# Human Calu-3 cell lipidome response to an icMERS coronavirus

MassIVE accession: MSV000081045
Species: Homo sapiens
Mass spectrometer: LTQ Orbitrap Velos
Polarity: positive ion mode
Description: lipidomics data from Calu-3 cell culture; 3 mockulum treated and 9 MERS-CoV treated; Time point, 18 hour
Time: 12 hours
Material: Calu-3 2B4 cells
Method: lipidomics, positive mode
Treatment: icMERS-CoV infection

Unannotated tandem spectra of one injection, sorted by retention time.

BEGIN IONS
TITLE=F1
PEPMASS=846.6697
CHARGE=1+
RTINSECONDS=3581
661.7086 999
705.6420 167
788.6736 132
787.6375 105
803.6998 71
183.9863 50
END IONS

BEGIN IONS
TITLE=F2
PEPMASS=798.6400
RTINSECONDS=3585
657.7033 999
184.0468 695
656.7314 155
739.6351 114
185.0239 60
655.7404 52
738.6953 43
END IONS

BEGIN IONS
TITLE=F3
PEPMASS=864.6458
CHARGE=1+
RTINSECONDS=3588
183.9428 999
782.6263 297
679.6264 152
805.5809 114
681.5819 38
804.6611 34
847.7632 31
777.6246 31
END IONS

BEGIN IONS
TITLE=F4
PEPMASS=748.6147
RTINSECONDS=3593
184.0734 999
185.0769 205
308.3314 128
186.0777 82
124.9998 33
END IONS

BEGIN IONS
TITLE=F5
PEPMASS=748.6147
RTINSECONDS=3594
184.0098 999
607.6407 473
184.9958 213
364.2551 94
186.0016 74
606.6464 55
385.3029 37
605.5703 31
END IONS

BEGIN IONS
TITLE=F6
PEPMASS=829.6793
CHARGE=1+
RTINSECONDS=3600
184.0159 999
811.7814 345
667.7778 138
630.6742 92
786.6765 75
770.4594 35
END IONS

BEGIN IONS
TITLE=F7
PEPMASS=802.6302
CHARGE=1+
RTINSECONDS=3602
759.5889 999
183.9709 943
640.6862 226
661.6266 219
758.6689 137
603.5887 117
679.6097 95
184.9608 53
414.2769 50
617.5534 43
784.7388 39
END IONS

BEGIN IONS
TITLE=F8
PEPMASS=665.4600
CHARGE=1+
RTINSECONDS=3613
553.3356 999
552.3329 449
609.3983 382
497.2727 159
496.2697 131
608.3953 78
665.4580 60
551.3300 47
311.2944 46
309.2791 36
END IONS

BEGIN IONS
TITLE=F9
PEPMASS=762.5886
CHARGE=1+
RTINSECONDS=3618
184.0734 999
294.3155 253
185.0769 123
186.0776 41
124.9998 33
END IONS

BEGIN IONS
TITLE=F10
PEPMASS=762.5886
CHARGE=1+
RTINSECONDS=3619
183.9993 999
294.3104 243
185.0271 145
621.6711 76
186.0259 33
END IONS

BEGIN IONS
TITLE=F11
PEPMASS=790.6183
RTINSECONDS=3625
605.6705 999
184.0564 793
185.0752 170
186.1311 43
END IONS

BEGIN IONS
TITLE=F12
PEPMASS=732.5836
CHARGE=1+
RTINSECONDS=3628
184.0734 999
368.3243 583
369.3269 401
367.3210 311
340.2929 210
339.2894 125
341.2957 119
365.2648 88
364.2611 67
366.2670 46
267.2877 43
266.2842 41
393.2963 31
95.0852 30
END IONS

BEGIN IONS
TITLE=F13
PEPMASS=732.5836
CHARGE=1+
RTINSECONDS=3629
365.3039 999
364.3148 730
366.2820 545
393.3284 435
714.6649 420
368.3484 305
392.3445 268
394.3182 239
369.3487 206
184.0082 198
367.3481 170
340.3143 93
713.6688 62
339.3268 53
341.3148 49
591.5707 41
419.3625 39
420.3633 33
END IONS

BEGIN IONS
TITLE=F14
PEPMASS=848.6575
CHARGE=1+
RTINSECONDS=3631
848.6593 999
184.0736 424
124.9999 13
END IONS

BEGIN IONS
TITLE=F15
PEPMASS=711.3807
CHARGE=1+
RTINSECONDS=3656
337.3882 999
694.2867 838
565.6609 510
612.6670 491
590.6899 480
591.7150 365
340.0624 297
319.3488 252
587.6975 231
613.6617 230
442.3945 183
441.3456 154
692.4989 110
586.6702 87
564.7144 67
308.3838 58
589.9814 48
572.8171 35
END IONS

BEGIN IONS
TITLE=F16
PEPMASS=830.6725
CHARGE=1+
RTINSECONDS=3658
447.3466 999
446.3527 975
183.9716 853
813.6476 322
386.2682 207
385.2449 178
788.5555 72
646.6263 59
632.5145 58
355.1493 48
185.9629 47
773.5623 46
690.6588 45
184.9390 34
772.6399 30
END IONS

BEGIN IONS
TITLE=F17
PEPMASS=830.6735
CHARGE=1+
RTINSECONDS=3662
446.3650 999
184.0008 198
385.3056 186
812.7067 160
787.6270 120
645.6780 65
185.0129 54
631.6604 51
689.7325 50
END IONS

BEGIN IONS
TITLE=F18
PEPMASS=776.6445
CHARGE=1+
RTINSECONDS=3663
183.9898 999
652.6583 218
184.9599 194
185.9525 45
776.6415 34
END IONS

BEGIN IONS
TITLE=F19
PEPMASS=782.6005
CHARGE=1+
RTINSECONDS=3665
641.6492 999
421.3815 894
420.4015 619
422.3690 398
723.6185 347
764.6951 201
362.3218 163
361.3241 119
763.7225 103
393.3753 102
390.3435 90
363.3322 79
392.3376 67
602.6882 47
599.6173 41
394.3539 35
END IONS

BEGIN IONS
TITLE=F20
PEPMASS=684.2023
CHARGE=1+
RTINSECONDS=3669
341.0180 999
359.0288 727
355.0705 671
221.0846 449
429.0888 407
149.0450 280
225.0432 272
285.0099 167
281.0514 165
400.9850 161
239.0952 136
299.0622 126
266.9994 85
207.0325 84
147.0657 79
475.0035 72
223.0638 68
418.9953 45
END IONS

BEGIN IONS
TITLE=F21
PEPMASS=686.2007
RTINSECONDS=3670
431.0873 999
343.0156 899
357.0679 803
341.0179 784
355.0703 696
361.0266 670
221.0845 641
359.0290 618
342.0184 431
429.0889 429
356.0705 401
430.0895 348
360.0292 338
149.0450 329
225.0432 312
223.0803 204
239.0951 192
281.0513 190
END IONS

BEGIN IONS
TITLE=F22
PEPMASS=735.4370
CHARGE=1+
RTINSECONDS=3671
379.3848 999
184.0027 567
594.6516 420
718.3693 403
593.6712 398
361.3892 336
611.6234 296
322.0040 231
589.7751 162
592.6411 122
637.7695 66
591.6809 53
185.0708 51
615.7493 49
716.9504 44
END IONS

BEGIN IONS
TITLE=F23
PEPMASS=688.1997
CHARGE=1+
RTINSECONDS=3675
343.0155 999
361.0266 704
357.0680 663
344.0162 389
221.0849 380
149.0448 342
223.0805 334
345.0142 327
342.0180 322
359.0625 318
431.0867 306
362.0269 305
341.0173 304
433.0862 278
363.0252 260
358.0688 243
227.0397 242
432.0877 239
END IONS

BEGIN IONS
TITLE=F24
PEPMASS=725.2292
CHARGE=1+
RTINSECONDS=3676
364.2286 999
365.1926 369
681.5493 244
666.5628 241
361.2667 240
707.6248 234
600.6888 191
362.2742 182
706.6039 134
682.4828 105
601.5115 103
627.5411 95
665.8823 37
599.7875 33
578.4994 31
END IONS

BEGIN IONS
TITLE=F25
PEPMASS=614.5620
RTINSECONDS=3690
597.5215 999
579.5816 709
314.3203 326
596.6096 268
340.3024 260
313.2634 216
315.3137 184
341.2629 177
339.3015 144
264.2272 122
357.1920 116
359.2129 80
358.1126 69
578.8989 54
342.3704 46
355.1119 37
284.2310 34
556.6961 34
END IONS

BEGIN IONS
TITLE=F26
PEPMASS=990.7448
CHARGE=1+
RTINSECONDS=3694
972.8754 999
648.6840 796
408.3325 372
810.8352 287
828.8160 253
930.7844 169
630.8098 141
440.8522 140
606.5376 125
522.6116 124
387.1843 116
903.7084 116
406.2620 109
426.0194 106
459.3171 105
827.6743 97
829.4250 91
543.5398 88
END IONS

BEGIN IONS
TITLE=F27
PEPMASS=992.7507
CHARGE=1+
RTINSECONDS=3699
974.8333 999
635.5613 548
933.7672 513
975.8244 495
649.5428 345
389.0966 212
650.8467 196
872.8303 157
812.7212 153
668.6225 136
627.5307 110
939.7006 108
809.9857 106
866.7349 100
937.0793 95
291.2397 94
713.3486 82
645.5876 82
END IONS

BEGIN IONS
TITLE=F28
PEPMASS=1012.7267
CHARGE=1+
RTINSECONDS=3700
1012.7285 999
850.6748 739
851.6785 168
END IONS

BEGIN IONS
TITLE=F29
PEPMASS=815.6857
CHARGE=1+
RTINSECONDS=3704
183.9831 999
184.9867 255
797.7380 208
186.0570 70
END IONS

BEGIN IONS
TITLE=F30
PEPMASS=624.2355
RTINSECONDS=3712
221.0845 999
295.1033 539
225.0432 446
239.0952 318
149.0450 298
281.0514 253
369.1219 235
299.0618 168
207.0326 157
147.0656 86
355.0708 80
313.1138 52
167.0556 41
END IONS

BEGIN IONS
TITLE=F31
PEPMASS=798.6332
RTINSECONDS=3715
184.0736 999
738.5501 141
739.5532 118
798.6319 68
592.5754 40
146.9821 38
END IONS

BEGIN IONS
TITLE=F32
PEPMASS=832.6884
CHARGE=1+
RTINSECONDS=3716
446.3954 999
472.4054 874
474.4177 458
814.6788 295
387.3286 249
633.6801 114
361.2999 104
773.6697 103
691.7963 87
789.6923 82
647.7577 78
359.2725 64
774.7260 61
183.9858 58
355.0914 45
END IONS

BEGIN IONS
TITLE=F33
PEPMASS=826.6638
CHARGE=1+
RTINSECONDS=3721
183.9829 999
685.6494 545
627.5699 193
184.9712 168
826.6710 106
767.6682 81
185.9608 64
817.3682 59
725.5924 51
766.6252 31
783.6205 31
END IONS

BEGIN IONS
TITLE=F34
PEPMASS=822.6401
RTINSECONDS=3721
184.0736 999
763.5612 850
822.6359 271
617.5875 223
681.5801 214
164.0086 169
639.5701 165
146.9820 141
659.5980 118
779.5568 98
120.9662 51
END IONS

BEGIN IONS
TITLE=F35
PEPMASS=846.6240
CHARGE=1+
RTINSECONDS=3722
146.9819 999
184.0735 602
663.5691 381
787.5619 209
641.5859 94
185.0770 52
705.5791 52
95.0852 38
632.6350 38
124.9998 38
120.9661 35
164.0079 34
END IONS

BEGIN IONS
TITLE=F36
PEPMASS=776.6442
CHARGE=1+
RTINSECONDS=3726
184.0093 999
184.9618 248
652.6474 108
185.9690 68
END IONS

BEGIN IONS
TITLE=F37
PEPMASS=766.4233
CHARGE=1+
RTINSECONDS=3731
184.0735 999
164.0085 215
723.5298 184
120.9662 148
146.9819 128
668.4741 100
707.5013 88
294.3151 80
295.3197 72
603.5754 60
322.3473 50
625.5599 50
185.0775 46
323.3502 46
279.2676 45
121.1013 38
135.1170 37
186.0776 36
END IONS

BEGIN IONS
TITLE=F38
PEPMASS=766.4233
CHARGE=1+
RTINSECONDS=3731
723.6078 999
707.5074 559
625.6196 175
183.9687 169
668.5618 70
406.3156 49
428.4036 45
748.7891 38
641.7410 38
749.7323 33
643.6918 33
603.6714 32
END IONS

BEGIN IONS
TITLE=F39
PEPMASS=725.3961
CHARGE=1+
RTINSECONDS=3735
351.3128 999
708.2267 549
333.3409 280
339.9646 230
706.6014 35
END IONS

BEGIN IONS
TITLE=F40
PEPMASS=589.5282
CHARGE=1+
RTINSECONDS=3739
571.5911 999
307.2956 279
572.4760 277
531.3239 157
529.4343 103
543.8710 97
553.7123 72
554.4503 69
279.3098 67
289.3342 54
547.5692 52
473.5747 50
573.3705 50
535.7049 40
561.6395 40
305.3621 39
445.4568 36
325.3754 36
END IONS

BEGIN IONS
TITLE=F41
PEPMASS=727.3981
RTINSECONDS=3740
710.3687 999
351.3088 966
353.4362 523
352.3528 390
342.0002 230
333.3240 195
340.0405 144
709.2789 127
668.6399 70
586.7542 69
341.0714 43
364.3807 43
308.3336 34
END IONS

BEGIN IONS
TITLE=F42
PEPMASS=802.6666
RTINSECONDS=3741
184.0203 999
184.9949 160
661.7019 115
759.6284 77
185.9844 32
END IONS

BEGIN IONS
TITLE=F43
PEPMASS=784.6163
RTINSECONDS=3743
184.0735 999
392.3242 278
364.2928 266
393.3273 188
365.2960 153
363.2898 151
643.6026 143
391.3207 142
146.9819 131
725.5552 101
600.5032 73
601.5071 66
421.3260 52
784.6060 48
724.4932 42
END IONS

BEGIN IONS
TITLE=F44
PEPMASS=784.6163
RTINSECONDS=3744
643.6821 999
393.3596 619
421.3911 566
392.3608 522
725.6511 449
420.3669 351
422.3998 333
766.7218 295
394.3445 284
724.6418 207
364.3773 140
184.0300 122
391.3623 100
365.3391 88
363.3568 77
765.7753 43
601.5982 36
483.4553 32
END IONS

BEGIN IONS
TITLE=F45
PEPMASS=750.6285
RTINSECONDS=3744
184.0736 999
185.0772 243
371.0473 151
186.0779 98
372.0503 52
125.0000 32
END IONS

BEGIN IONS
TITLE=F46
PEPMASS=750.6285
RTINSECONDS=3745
184.0192 999
371.1038 774
364.2932 336
372.0886 310
185.0177 301
390.3160 214
626.6880 176
186.0274 144
387.3080 132
732.6804 95
609.6263 75
392.3536 66
707.5997 48
361.3642 47
373.1595 34
END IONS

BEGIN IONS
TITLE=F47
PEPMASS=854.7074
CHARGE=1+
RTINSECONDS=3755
184.0735 999
185.0768 82
671.6132 78
186.0777 62
795.6116 61
713.5835 46
811.5621 45
162.9558 41
164.0087 32
END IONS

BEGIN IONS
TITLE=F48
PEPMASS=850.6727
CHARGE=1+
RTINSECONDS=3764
850.6752 999
184.0737 293
END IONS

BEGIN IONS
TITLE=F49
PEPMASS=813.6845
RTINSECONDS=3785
184.0123 999
632.7262 362
753.7067 279
795.7932 185
631.7570 150
650.7529 148
754.7032 131
633.7385 111
628.6837 95
649.7809 65
651.7165 53
630.7285 51
634.7385 39
752.7076 35
END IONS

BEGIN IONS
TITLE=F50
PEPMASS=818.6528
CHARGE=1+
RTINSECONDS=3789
184.0084 999
633.6388 819
184.9806 268
759.5991 183
185.9783 132
775.6633 101
800.7701 86
760.6581 75
677.7166 32
END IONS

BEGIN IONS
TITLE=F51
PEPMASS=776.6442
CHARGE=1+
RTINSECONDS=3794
184.0735 999
185.0770 212
776.6349 145
186.0778 89
652.6014 64
END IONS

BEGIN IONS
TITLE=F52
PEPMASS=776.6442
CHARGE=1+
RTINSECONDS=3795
184.0312 999
185.0276 227
652.7377 86
392.3657 79
186.0377 70
END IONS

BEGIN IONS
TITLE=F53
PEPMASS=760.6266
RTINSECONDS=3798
619.6970 999
184.0367 408
421.4059 366
393.3732 278
420.4100 230
365.3370 214
742.7466 209
422.4111 206
392.3928 198
364.3443 170
394.3831 118
366.3429 85
396.4566 76
368.3858 65
741.7789 62
340.3480 59
397.4400 51
367.4071 42
END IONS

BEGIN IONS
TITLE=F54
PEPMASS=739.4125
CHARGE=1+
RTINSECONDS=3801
365.3458 999
722.4129 388
347.3362 289
640.6341 275
618.6188 266
619.6672 250
340.0105 225
721.5832 181
641.6730 171
592.6422 165
614.6462 141
370.4189 100
615.6377 62
593.6966 60
679.4398 45
498.3903 42
441.3488 33
600.8240 32
END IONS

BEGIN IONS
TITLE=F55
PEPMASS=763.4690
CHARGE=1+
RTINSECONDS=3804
184.0735 999
185.0771 130
322.0143 50
186.0779 40
95.0853 31
END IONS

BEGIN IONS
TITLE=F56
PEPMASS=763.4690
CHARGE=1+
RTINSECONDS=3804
407.4280 999
183.9990 773
389.4678 428
746.2480 350
621.7067 307
506.1777 230
322.0176 222
508.2571 196
622.7182 191
283.0470 161
507.1904 130
432.0870 122
284.0730 119
282.0271 118
505.1777 113
185.0174 109
665.6913 102
281.0455 87
END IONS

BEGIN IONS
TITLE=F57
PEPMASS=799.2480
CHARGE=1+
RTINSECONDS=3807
184.0028 999
739.6711 854
657.7497 169
740.6617 165
738.6816 125
658.8118 111
781.7950 72
780.8059 72
755.6411 63
421.4563 48
185.0578 47
436.4400 34
618.7407 31
END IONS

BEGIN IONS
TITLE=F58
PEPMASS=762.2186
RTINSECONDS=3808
184.0734 999
185.0769 131
283.0484 102
149.0448 90
281.0513 84
417.0347 78
301.0595 72
343.0160 60
357.0680 59
282.0516 58
361.0266 55
299.0617 50
221.0843 47
300.0620 42
418.0348 38
431.0865 38
419.0331 37
342.0190 36
END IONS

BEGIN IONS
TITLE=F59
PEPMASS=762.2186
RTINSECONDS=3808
620.7237 999
184.0367 547
507.1638 442
505.1615 406
283.0501 396
281.0424 275
506.1756 237
431.1174 227
282.0712 213
621.7252 195
432.1442 170
433.2251 142
284.0383 137
619.8297 100
430.1373 99
285.0539 97
185.0397 89
301.0979 89
END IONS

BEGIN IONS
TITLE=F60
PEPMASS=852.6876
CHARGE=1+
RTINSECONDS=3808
852.6909 999
184.0738 150
185.0774 9
END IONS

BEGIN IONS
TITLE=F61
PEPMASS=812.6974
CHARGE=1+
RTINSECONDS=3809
184.0734 999
650.6453 560
264.2686 150
146.9819 98
207.9983 66
628.6041 58
812.6929 55
629.6078 42
265.2719 39
384.3855 34
125.0000 32
284.2950 32
END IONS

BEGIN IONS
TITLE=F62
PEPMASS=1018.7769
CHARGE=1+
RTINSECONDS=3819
856.8536 999
1000.9268 997
522.6047 560
1000.1446 517
430.4971 375
496.5812 328
407.2801 277
676.8254 267
414.1208 193
958.7888 183
931.4810 172
737.6931 156
406.4193 155
800.6283 154
962.7348 154
669.6384 148
497.6852 147
695.6790 142
END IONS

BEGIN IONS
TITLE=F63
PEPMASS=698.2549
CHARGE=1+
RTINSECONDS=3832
221.0846 999
225.0432 795
149.0450 585
281.0514 453
239.0952 324
299.0620 316
207.0325 260
147.0657 178
295.1034 103
355.0706 69
209.0116 63
167.0555 62
285.0100 39
END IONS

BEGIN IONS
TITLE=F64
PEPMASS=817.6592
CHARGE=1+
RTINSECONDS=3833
183.9604 999
184.9602 279
799.7737 176
185.9719 69
END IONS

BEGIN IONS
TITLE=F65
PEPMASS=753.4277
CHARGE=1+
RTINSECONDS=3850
379.3887 999
361.3698 340
736.4179 311
340.0208 222
735.6702 127
378.2056 32
END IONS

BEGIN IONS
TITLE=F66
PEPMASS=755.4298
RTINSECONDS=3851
738.2909 999
381.4077 968
379.3963 953
380.3831 601
361.3879 332
342.0939 189
340.0479 186
341.1283 169
363.3793 167
695.5267 79
696.4678 76
736.7605 76
265.2638 42
614.6519 37
378.4002 32
239.2973 32
461.2512 32
711.4778 32
END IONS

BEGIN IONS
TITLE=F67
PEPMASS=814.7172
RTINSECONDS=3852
652.7102 999
183.9972 777
797.7085 157
796.9192 40
673.8235 35
629.6755 35
END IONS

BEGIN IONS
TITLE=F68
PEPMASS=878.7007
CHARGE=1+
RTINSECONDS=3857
737.7606 999
184.0247 858
819.7145 177
736.8976 45
184.9964 41
695.7102 39
818.7495 34
796.7563 30
END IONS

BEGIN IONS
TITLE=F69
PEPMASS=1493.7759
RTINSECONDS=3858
891.5953 999
734.6343 783
921.5143 635
1476.1082 564
1434.1503 480
986.0096 451
848.8101 355
905.7258 352
893.8273 340
916.8947 327
1466.9515 322
930.8256 296
650.7228 294
706.7068 292
733.7238 287
776.9476 256
599.5499 235
716.6648 196
END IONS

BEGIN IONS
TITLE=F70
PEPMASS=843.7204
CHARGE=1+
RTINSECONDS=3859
183.9880 999
825.8160 186
185.0718 138
784.6189 39
186.0492 36
825.1659 31
END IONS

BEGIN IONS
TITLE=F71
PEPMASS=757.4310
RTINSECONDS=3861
739.8052 999
697.6641 942
380.3810 700
740.4749 572
698.5742 467
364.3596 376
363.4400 363
281.0617 361
429.1706 354
503.1469 351
379.4189 343
393.3754 306
738.8241 236
637.7861 227
391.3327 208
611.7209 191
714.7042 188
362.3960 187
END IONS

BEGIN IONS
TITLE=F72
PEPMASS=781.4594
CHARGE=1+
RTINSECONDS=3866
640.7102 999
656.7510 557
737.6736 431
738.6448 306
639.7672 229
657.7436 203
683.6913 169
721.5398 140
393.4316 129
392.3429 124
420.4738 106
763.7954 98
722.6472 81
655.7976 72
654.7804 49
390.3506 49
362.3465 39
389.3939 38
END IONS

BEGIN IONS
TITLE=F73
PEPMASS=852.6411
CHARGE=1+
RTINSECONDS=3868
184.0734 999
711.6296 257
425.3994 238
203.1796 32
END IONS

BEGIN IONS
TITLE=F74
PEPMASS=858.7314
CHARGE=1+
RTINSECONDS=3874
815.6779 999
474.3548 505
840.8026 396
717.7904 169
673.7037 166
816.7838 110
184.0099 101
659.7006 100
496.4500 93
799.7499 91
735.8367 82
385.3130 64
798.8561 57
483.2856 46
800.8774 46
841.7216 41
815.0472 39
849.5309 36
END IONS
